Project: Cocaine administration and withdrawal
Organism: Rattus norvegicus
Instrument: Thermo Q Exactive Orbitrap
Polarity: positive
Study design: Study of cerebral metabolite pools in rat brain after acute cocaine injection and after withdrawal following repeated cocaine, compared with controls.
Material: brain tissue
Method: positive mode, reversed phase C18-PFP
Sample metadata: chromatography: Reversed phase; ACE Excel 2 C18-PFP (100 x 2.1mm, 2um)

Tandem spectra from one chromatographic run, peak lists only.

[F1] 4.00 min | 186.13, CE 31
83.17 34
88.08 999
99.14 36
109.21 47
110.19 656
111.13 103
123.16 107
125.08 31
126.20 59
129.07 40
138.35 52
139.16 140
140.14 108
141.09 63
141.95 40
143.03 74
149.20 59
151.16 67
153.01 103
154.06 89
155.12 34
157.12 127
158.15 53
159.14 39
167.06 773
168.25 388
169.05 577
169.99 75

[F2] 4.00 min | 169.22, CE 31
107.16 25
109.14 22
123.14 61
136.97 334
141.10 157
150.10 764
151.09 999
152.12 31

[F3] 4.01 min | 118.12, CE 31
72.26 999

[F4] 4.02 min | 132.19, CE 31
86.12 999

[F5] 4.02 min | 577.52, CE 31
177.07 57
199.09 38
207.68 41
221.04 112
229.52 115
243.24 60
251.49 133
255.20 41
264.94 59
273.51 170
274.12 24
282.26 24
295.56 139
309.05 33
317.47 115
339.57 41
353.06 23
405.40 32
427.73 26
493.51 23
515.51 25
516.25 24
524.87 130
538.03 22
546.83 149
560.37 999

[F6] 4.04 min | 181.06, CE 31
133.08 629
134.13 999
135.09 213
148.97 220
161.13 23
162.07 40
163.08 74

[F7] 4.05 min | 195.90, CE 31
133.09 23
134.13 158
135.19 136
136.12 34
149.06 21
150.13 34
151.09 157
152.19 30
163.28 178
163.99 999
167.11 41
168.18 28
177.07 83
178.03 83
179.04 22

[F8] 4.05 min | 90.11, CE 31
57.17 52
58.26 31
60.19 29
60.83 42
61.43 205
62.08 499
72.06 999
73.12 30
90.07 47

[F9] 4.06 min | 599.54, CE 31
177.15 82
199.28 104
207.52 69
221.09 226
229.63 231
243.07 120
251.57 290
265.01 90
273.59 272
295.48 185
309.05 67
317.62 122
353.10 64
361.64 90
383.56 52
397.09 56
405.27 52
449.69 58
471.38 68
493.53 79
537.89 112
546.75 187
547.38 74
560.09 66
568.67 191
569.33 101
582.13 999
582.77 358

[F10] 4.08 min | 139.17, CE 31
69.09 999
70.14 24
83.13 106
93.15 26
95.08 67
97.17 41
107.15 34
111.13 24
121.09 364
139.12 49

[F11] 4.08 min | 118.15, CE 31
72.23 999

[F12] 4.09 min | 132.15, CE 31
86.14 999

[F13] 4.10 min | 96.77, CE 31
55.14 645
67.15 57
69.15 740
79.14 999

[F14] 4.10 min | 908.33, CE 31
523.37 39
537.92 285
538.54 81
541.33 147
579.24 75
636.88 243
637.54 107
693.48 61
707.22 181
708.30 39
721.09 42
723.41 71
738.51 296
739.56 95
755.67 36
756.73 47
794.90 202
795.54 71
833.97 40
834.65 649
840.57 999
841.30 91
842.20 45
863.73 44
880.73 34
890.44 53
891.39 60
892.31 57

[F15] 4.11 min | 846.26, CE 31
538.06 752
637.25 407
693.65 135
694.84 278
733.50 224
759.08 162
763.85 196
784.19 130
785.29 200
789.73 504
793.93 388
794.79 287
802.15 175
811.04 168
817.66 132
820.84 131
822.92 148
823.75 203
824.41 313
826.87 246
828.01 290
829.20 217
829.86 999
830.79 197
832.02 186
833.19 478
834.15 218
835.17 218

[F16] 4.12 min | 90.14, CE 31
57.04 27
58.24 28
60.21 35
61.26 342
62.05 692
72.03 999
73.20 54
90.10 40

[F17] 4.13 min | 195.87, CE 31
134.16 288
135.12 162
136.15 27
151.05 33
163.33 167
163.99 999
177.07 68
178.08 57
181.63 22

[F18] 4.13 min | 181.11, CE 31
133.08 622
134.13 999
135.11 210
149.04 230
160.91 26
161.99 44
163.04 60

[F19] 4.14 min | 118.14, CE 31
72.09 999

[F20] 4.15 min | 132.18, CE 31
86.13 999

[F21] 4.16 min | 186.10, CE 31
85.05 27
107.19 24
110.04 739
111.09 85
123.15 113
125.23 47
126.12 93
127.22 25
129.14 27
138.19 53
139.08 155
140.19 90
141.09 53
142.10 37
143.00 71
149.13 107
151.17 70
153.08 382
154.02 113
155.08 252
156.14 51
157.10 170
158.09 61
159.09 36
167.11 999
168.19 369
169.02 584
170.07 147

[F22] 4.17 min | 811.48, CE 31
461.31 47
480.92 31
494.81 93
495.47 33
594.31 109
643.52 99
657.19 37
675.30 43
681.17 88
722.17 30
730.62 35
739.54 84
745.66 999
747.19 27
767.50 47
778.89 74
779.65 29
781.67 28
785.74 27
790.64 31
791.41 30
792.53 31
794.92 56
795.57 99
797.17 58
799.36 40
800.03 48
801.76 79

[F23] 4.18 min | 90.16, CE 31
58.33 38
61.29 430
62.11 562
72.15 999
73.20 48

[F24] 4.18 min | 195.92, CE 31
134.15 67
135.12 41
151.13 38
154.16 21
163.87 999
167.16 37
177.05 58
178.05 71

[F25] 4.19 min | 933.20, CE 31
538.06 212
579.20 27
637.07 314
637.93 36
660.53 31
670.61 22
690.26 26
693.61 31
707.20 168
708.20 44
738.64 431
739.58 73
759.51 39
795.09 175
852.73 25
858.29 28
859.01 597
860.85 23
864.17 57
864.91 999
909.28 32

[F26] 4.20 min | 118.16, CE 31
72.11 999

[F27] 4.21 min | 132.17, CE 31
86.16 999

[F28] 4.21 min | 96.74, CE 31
55.16 382
67.16 139
69.13 999
79.11 935
96.87 214

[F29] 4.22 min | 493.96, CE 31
221.14 22
251.54 24
295.57 23
305.79 20
320.46 23
335.16 24
349.71 25
482.31 999

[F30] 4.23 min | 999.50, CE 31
501.29 35
542.25 36
557.88 45
803.38 32
806.26 39
806.90 20
862.83 25
870.38 32
871.64 28
875.90 126
876.68 22
888.25 42
905.29 30
911.95 49
917.91 168
923.72 52
932.52 621
934.52 104
935.74 28
946.38 21
949.57 229
950.28 27
955.49 999
956.29 59
957.26 31
981.60 20
983.49 42

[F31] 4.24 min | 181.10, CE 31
132.29 40
133.18 592
134.13 999
135.10 214
148.99 273
161.09 32
162.10 42
163.08 56

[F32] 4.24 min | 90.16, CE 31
57.17 45
58.12 29
60.47 43
61.81 844
72.11 999
72.98 27

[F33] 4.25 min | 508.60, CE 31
221.05 21
229.66 30
251.56 27
273.53 28
291.14 23
295.65 21
305.77 32
320.47 38
335.09 33
349.76 30
364.36 23
473.33 25
497.01 999

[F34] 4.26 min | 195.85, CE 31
134.26 33
135.14 24
137.12 27
149.02 27
151.04 50
154.13 23
163.18 115
163.98 999
167.15 34
177.14 83
178.10 80
179.11 217

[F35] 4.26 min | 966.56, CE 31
501.31 43
542.20 26
557.88 44
803.48 25
806.46 58
826.44 84
870.50 25
871.88 38
874.36 35
879.00 34
882.98 436
884.82 135
888.31 26
916.66 256
921.88 26
922.54 999
924.03 21
934.55 72
935.66 39

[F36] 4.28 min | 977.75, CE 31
744.53 329
819.92 494
821.60 259
828.16 426
834.85 323
877.11 327
883.23 308
885.60 380
894.83 355
896.77 301
898.34 288
908.73 449
909.72 259
913.05 264
921.88 279
922.54 335
927.43 516
931.93 943
932.67 999
934.29 374
947.49 445
949.37 487
951.68 238
954.92 241
959.32 242
960.46 264
964.50 257
965.43 316

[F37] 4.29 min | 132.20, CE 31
86.12 999

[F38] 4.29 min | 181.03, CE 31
95.20 40
107.09 64
121.17 45
123.19 30
132.33 42
133.16 616
134.13 999
135.12 516
139.11 48
145.11 78
148.99 356
161.25 22
162.13 52
163.11 377

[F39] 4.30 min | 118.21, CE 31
72.12 999

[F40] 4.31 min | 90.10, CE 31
56.98 33
58.30 65
60.42 69
61.48 456
62.15 495
72.01 999
73.03 53
90.08 51

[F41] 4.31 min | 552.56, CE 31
199.19 21
221.22 59
229.79 56
243.25 47
251.58 51
264.98 24
273.51 90
285.45 25
291.28 60
295.50 51
300.35 31
305.80 70
314.82 24
317.51 34
320.50 74
335.06 65
339.40 22
349.77 65
364.43 56
379.07 34
452.48 22
511.69 29
517.29 59
526.29 37
531.92 52
541.00 999

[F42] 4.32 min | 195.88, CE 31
133.11 20
134.04 21
135.11 25
137.20 23
149.01 33
150.14 28
151.04 74
153.13 22
154.13 28
163.28 189
163.99 999
167.08 48
168.07 22
177.09 103
178.03 97
179.09 43
181.59 21

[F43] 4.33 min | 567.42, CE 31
177.20 29
199.23 33
207.47 27
221.07 69
229.76 63
243.08 42
251.59 99
265.12 43
273.50 72
285.66 40
291.15 49
295.53 63
300.22 32
305.91 60
314.97 41
317.51 25
320.54 68
335.16 79
349.98 71
364.42 52
379.06 48
393.80 36
496.49 26
520.20 29
526.16 44
532.20 86
546.81 95
555.74 999

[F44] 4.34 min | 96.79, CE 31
55.24 522
67.23 71
69.12 824
79.15 999
97.10 140

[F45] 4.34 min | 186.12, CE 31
71.02 41
95.19 138
110.05 999
111.16 100
113.05 39
123.11 145
125.18 46
126.05 104
129.10 42
131.06 52
138.21 46
139.11 184
140.22 133
141.06 106
142.09 59
143.14 123
149.08 147
151.18 70
153.03 197
154.01 121
154.99 57
157.14 204
158.11 83
159.08 115
167.05 943
168.08 396
168.99 807
169.98 95

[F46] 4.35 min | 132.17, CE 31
86.15 999

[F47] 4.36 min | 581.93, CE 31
177.04 41
199.27 53
221.12 127
229.50 70
243.09 56
251.52 112
265.09 61
273.63 108
285.40 36
291.34 73
295.61 88
300.23 55
305.85 98
314.75 42
317.72 52
320.67 101
329.38 39
335.03 59
344.14 39
349.74 98
364.58 71
379.06 42
540.49 65
546.74 69
555.87 36
561.45 89
564.55 43
570.40 999

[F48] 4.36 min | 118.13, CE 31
72.09 999

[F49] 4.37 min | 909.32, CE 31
507.30 78
541.36 21
542.32 98
563.77 47
572.96 53
725.46 49
734.36 44
777.45 36
790.92 363
821.50 62
827.52 160
841.53 40
842.74 41
859.22 262
864.46 32
865.16 999
866.64 23
889.83 55
890.54 41

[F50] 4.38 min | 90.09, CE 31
58.05 56
59.36 28
61.27 264
62.04 639
72.09 999
90.03 30

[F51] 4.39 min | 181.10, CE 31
132.21 36
133.15 604
134.13 999
135.13 233
148.98 280
162.10 49
163.17 76
